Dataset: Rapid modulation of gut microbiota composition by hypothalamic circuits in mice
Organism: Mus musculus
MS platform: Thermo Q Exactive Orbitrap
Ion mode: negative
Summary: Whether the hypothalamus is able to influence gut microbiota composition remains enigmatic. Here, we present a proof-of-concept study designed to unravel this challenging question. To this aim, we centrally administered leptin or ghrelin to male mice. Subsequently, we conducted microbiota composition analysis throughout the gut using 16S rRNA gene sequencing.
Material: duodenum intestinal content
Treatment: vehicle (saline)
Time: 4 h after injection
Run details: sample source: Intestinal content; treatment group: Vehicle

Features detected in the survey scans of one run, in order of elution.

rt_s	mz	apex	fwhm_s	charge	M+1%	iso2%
1186	191.8559	5.2e5	110	-	-	-
1186	92.9754	2.5e5	697	-	-	-
1186	212.8853	1.7e5	81	-	-	-
1186	122.8955	1.2e5	71	-	-	-
1186	63.9926	7.3e4	100	-	-	-
1186	182.9794	7.0e4	42	-	-	-
1186	90.9871	6.6e4	26	-	-	-
1186	229.0061	5.9e4	23	-	-	-
1186	163.8739	5.6e4	55	-	-	-
1186	209.9494	5.2e4	39	-	-	-
1186	136.9110	4.0e4	71	-	-	-
1186	259.8155	2.4e4	26	-	-	-
1190	186.8983	1.5e5	94	-	-	-
1190	143.8661	1.1e5	80	-	-	-
1190	98.0255	6.1e4	132	-	-	-
1190	91.9909	4.9e4	42	-	-	-
1190	126.0210	4.9e4	154	-	-	-
1193	237.9504	4.5e4	90	-	-	-
1193	316.9211	3.8e4	65	-	-	-
1193	114.0208	3.4e4	45	-	-	-
1193	170.8849	3.3e4	36	-	-	-
1193	158.9921	3.2e4	55	-	-	-
1196	134.0484	4.9e5	1082	-	-	-
1196	90.9810	4.0e5	23	-	-	-
1196	116.0366	1.0e5	19	-	-	-
1196	92.9286	5.3e4	36	-	-	-
1196	226.9096	5.0e4	55	-	-	-
1196	154.0634	3.0e4	13	-	-	-
1196	139.0048	3.0e4	36	-	-	-
1199	115.0050	4.5e4	68	-	-	-
1199	394.8917	3.3e4	23	-	-	-
1199	316.9479	3.1e4	36	-	-	-
1203	159.8797	4.3e5	110	-	-	-
1203	141.8690	1.8e5	97	-	-	-
1203	231.9438	1.4e5	84	-	-	-
1203	84.9437	6.2e4	65	-	-	-
1203	130.0633	4.7e4	29	-	-	-
1203	157.8843	4.2e4	48	-	-	-
1203	144.0676	4.0e4	16	-	-	-
1203	214.9539	3.8e4	23	-	-	-
